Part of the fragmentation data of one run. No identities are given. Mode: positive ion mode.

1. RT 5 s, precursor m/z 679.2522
+++ [>40%]: 337.105	365.136 | ++ [10-40%]: 366.140 | + [<10%]: 338.108	339.113	367.143

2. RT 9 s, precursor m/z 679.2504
+++ [>40%]: 337.105	365.135 | ++ [10-40%]: 338.108	366.140 | + [<10%]: 367.143

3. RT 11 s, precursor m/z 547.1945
+++ [>40%]: 337.104 | ++ [10-40%]: 233.078	338.107 | + [<10%]: 234.082	339.111

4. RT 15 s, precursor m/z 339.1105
+++ [>40%]: 337.104 | ++ [10-40%]: 105.033	163.075 | + [<10%]: 149.010	149.060	150.984	339.112

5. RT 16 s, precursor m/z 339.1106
+++ [>40%]: 105.033	337.105 | ++ [10-40%]: 163.075 | + [<10%]: 197.015	215.026	337.205

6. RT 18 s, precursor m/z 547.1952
+++ [>40%]: 337.104 | ++ [10-40%]: 233.079	338.107 | + [<10%]: 339.111

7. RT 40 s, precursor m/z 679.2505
+++ [>40%]: 337.104	365.136 | ++ [10-40%]: 338.108	366.139 | + [<10%]: 367.146

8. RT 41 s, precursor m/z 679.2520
+++ [>40%]: 337.104	365.136 | ++ [10-40%]: 338.108	366.139 | + [<10%]: 367.143

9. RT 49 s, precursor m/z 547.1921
+++ [>40%]: 337.105 | ++ [10-40%]: 233.078	338.109 | + [<10%]: 234.079	339.111

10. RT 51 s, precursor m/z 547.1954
+++ [>40%]: 337.105 | ++ [10-40%]: 233.079	338.107 | + [<10%]: 339.111

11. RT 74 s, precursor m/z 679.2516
+++ [>40%]: 337.104	365.136 | ++ [10-40%]: 338.108	366.138 | + [<10%]: 367.144

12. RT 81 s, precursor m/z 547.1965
+++ [>40%]: 337.105 | ++ [10-40%]: 233.080	338.108 | + [<10%]: 234.081

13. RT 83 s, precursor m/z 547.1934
+++ [>40%]: 337.105 | ++ [10-40%]: 233.077	338.108 | + [<10%]: 339.108

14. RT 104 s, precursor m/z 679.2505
+++ [>40%]: 337.105	365.137 | ++ [10-40%]: 366.139 | + [<10%]: 338.106	367.139	391.086

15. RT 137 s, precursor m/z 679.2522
+++ [>40%]: 337.105	365.136 | ++ [10-40%]: 338.110	366.139 | + [<10%]: 339.110	366.085	367.142

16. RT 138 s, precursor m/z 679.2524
+++ [>40%]: 337.105	365.136 | ++ [10-40%]: 338.108	366.139 | + [<10%]: 243.098	367.143

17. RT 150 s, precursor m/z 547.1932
+++ [>40%]: 337.104 | ++ [10-40%]: 233.078	338.108 | + [<10%]: 234.082	339.111	407.056

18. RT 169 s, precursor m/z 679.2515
+++ [>40%]: 337.104	365.136 | ++ [10-40%]: 338.106	366.138 | + [<10%]: 339.111	367.141

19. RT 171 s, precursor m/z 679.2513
+++ [>40%]: 337.105	365.136 | ++ [10-40%]: 366.140 | + [<10%]: 338.108	367.145

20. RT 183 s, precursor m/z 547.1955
+++ [>40%]: 337.104 | ++ [10-40%]: 233.079	338.108 | + [<10%]: 339.108

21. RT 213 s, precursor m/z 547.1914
+++ [>40%]: 337.105 | ++ [10-40%]: 233.078	338.108 | + [<10%]: 234.082

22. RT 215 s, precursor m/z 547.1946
+++ [>40%]: 337.105 | ++ [10-40%]: 233.078	338.107 | + [<10%]: 105.033	234.080	339.110

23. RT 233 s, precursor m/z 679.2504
+++ [>40%]: 337.104	365.135 | ++ [10-40%]: 338.109	366.138 | + [<10%]: 367.143

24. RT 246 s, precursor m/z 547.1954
+++ [>40%]: 337.105 | ++ [10-40%]: 233.078	338.109 | + [<10%]: 234.084	339.114

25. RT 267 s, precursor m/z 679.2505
+++ [>40%]: 337.104	365.135 | ++ [10-40%]: 366.139 | + [<10%]: 338.109	367.143	391.081

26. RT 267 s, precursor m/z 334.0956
+++ [>40%]: 149.060 | ++ [10-40%]: 105.033	150.063 | + [<10%]: 197.010	215.023

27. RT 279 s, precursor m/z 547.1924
+++ [>40%]: 337.106 | ++ [10-40%]: 233.078	338.107 | + [<10%]: 339.113	407.054

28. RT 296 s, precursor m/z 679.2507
+++ [>40%]: 337.105	365.136 | ++ [10-40%]: 366.139 | + [<10%]: 338.108	367.141

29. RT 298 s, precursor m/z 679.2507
+++ [>40%]: 337.104	365.136 | ++ [10-40%]: 366.140 | + [<10%]: 338.108

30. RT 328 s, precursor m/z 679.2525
+++ [>40%]: 337.104	365.136 | ++ [10-40%]: 338.107	366.139 | + [<10%]: 367.140

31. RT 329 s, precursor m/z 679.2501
+++ [>40%]: 337.104	365.136 | ++ [10-40%]: 366.139 | + [<10%]: 338.106	367.140

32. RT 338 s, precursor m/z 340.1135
+++ [>40%]: 105.034	163.075 | ++ [10-40%]: 338.108 | + [<10%]: 149.011	197.010	215.024

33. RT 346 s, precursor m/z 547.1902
+++ [>40%]: 337.104 | ++ [10-40%]: 233.077	338.108 | + [<10%]: 149.062	197.018	267.055	285.063	339.109	407.057

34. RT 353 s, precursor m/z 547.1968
+++ [>40%]: 337.106 | ++ [10-40%]: 233.077	338.111 | + [<10%]: 234.081	339.114	407.044

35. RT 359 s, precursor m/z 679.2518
+++ [>40%]: 337.104	365.136 | ++ [10-40%]: 338.107	366.139 | + [<10%]: 184.073	367.136

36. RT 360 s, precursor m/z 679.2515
+++ [>40%]: 337.105	365.136 | ++ [10-40%]: 338.108	366.140 | + [<10%]: 184.077	367.143

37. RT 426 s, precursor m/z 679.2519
+++ [>40%]: 337.104	365.136 | ++ [10-40%]: 184.073	338.108	366.140 | + [<10%]: 367.144

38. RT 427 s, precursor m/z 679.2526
+++ [>40%]: 337.104	365.136 | ++ [10-40%]: 184.073	366.140 | + [<10%]: 185.077	338.108	367.144

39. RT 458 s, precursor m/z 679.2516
+++ [>40%]: 337.105	365.135 | ++ [10-40%]: 184.073	366.140 | + [<10%]: 185.078	338.110	367.143

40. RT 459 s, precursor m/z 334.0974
+++ [>40%]: 149.060 | ++ [10-40%]: 105.034 | + [<10%]: 150.063	179.000	197.009	215.024

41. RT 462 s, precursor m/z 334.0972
+++ [>40%]: 149.060 | ++ [10-40%]: 105.034	150.063 | + [<10%]: 178.998	197.014	215.022

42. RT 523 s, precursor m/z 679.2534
+++ [>40%]: 337.104	365.136 | ++ [10-40%]: 338.107	366.138 | + [<10%]: 184.073	339.113	367.141

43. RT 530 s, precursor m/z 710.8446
+++ [>40%]: 365.136 | ++ [10-40%]: 137.107	175.132	184.074	337.107	366.139 | + [<10%]: 108.088	117.090	186.078	233.173

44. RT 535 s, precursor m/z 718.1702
+++ [>40%]: 184.073 | ++ [10-40%]: 117.090	186.125	438.282	447.297	467.314	505.338	525.350 | + [<10%]: 380.243	496.331

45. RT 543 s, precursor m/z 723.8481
+++ [>40%]: 184.073 | ++ [10-40%]: 264.271	389.253	447.290	542.489	621.413	666.490	667.486 | + [<10%]: 679.463	721.601

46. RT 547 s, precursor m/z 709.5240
+++ [>40%]: 184.073	365.136 | ++ [10-40%]: 108.085	117.090	185.077	366.139 | + [<10%]: 157.122	175.133	186.076	233.171

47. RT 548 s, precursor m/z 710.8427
+++ [>40%]: 365.136 | ++ [10-40%]: 108.086	115.076	117.091	137.106	175.133	233.175	337.102	366.144	367.144

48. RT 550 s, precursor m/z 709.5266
+++ [>40%]: 184.074	365.136 | ++ [10-40%]: 108.087	117.091	175.132	185.078	337.106	366.141 | + [<10%]: 137.106	233.175

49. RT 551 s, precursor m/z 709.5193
+++ [>40%]: 184.074	365.137 | ++ [10-40%]: 108.086	117.091	166.127	175.133	185.075	366.139 | + [<10%]: 157.122	365.096

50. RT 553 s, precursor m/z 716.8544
+++ [>40%]: 184.073 | ++ [10-40%]: 117.091	380.244	409.268	438.290	447.294	467.309	496.335	496.840	505.334

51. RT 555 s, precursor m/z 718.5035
+++ [>40%]: 184.074 | ++ [10-40%]: 117.092	389.248	409.268	438.288	447.295	467.311	496.327	525.351	563.378

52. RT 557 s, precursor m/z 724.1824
+++ [>40%]: 184.072	337.104 | ++ [10-40%]: 117.090	175.135	264.267	274.095	389.248	447.294	467.314	666.486

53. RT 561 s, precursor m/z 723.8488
+++ [>40%]: 184.074	233.176	380.245	389.251	447.295	467.305	496.330 | ++ [10-40%]: 496.830	505.333	679.469

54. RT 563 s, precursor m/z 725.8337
+++ [>40%]: 725.833 | + [<10%]: 175.132	184.074	264.270	389.252	438.286	496.328	525.351	554.873	563.379

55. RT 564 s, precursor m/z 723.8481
+++ [>40%]: 117.091	184.073 | ++ [10-40%]: 264.268	274.094	438.290	447.294	467.315	467.811	505.334	679.455

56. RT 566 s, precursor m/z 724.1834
+++ [>40%]: 117.090	184.073	409.264	467.311	496.333	563.380	679.464 | ++ [10-40%]: 380.244	438.794	447.291

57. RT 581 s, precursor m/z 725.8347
+++ [>40%]: 725.833 | + [<10%]: 117.090	175.134	184.071	409.768	438.286	447.291	467.815	496.331	563.382

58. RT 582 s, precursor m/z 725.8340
+++ [>40%]: 725.833 | ++ [10-40%]: 117.090 | + [<10%]: 157.123	184.073	186.122	409.266	447.291	505.330	525.348	563.375

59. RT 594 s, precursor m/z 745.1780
+++ [>40%]: 745.181 | + [<10%]: 117.090	409.268	438.289	447.292	467.308	467.808	554.372	621.420	737.505

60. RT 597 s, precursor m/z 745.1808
+++ [>40%]: 745.180 | + [<10%]: 117.091	233.171	389.248	409.271	438.287	447.296	496.327	679.464	737.505

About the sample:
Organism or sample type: Homo sapiens
MS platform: maXis
Study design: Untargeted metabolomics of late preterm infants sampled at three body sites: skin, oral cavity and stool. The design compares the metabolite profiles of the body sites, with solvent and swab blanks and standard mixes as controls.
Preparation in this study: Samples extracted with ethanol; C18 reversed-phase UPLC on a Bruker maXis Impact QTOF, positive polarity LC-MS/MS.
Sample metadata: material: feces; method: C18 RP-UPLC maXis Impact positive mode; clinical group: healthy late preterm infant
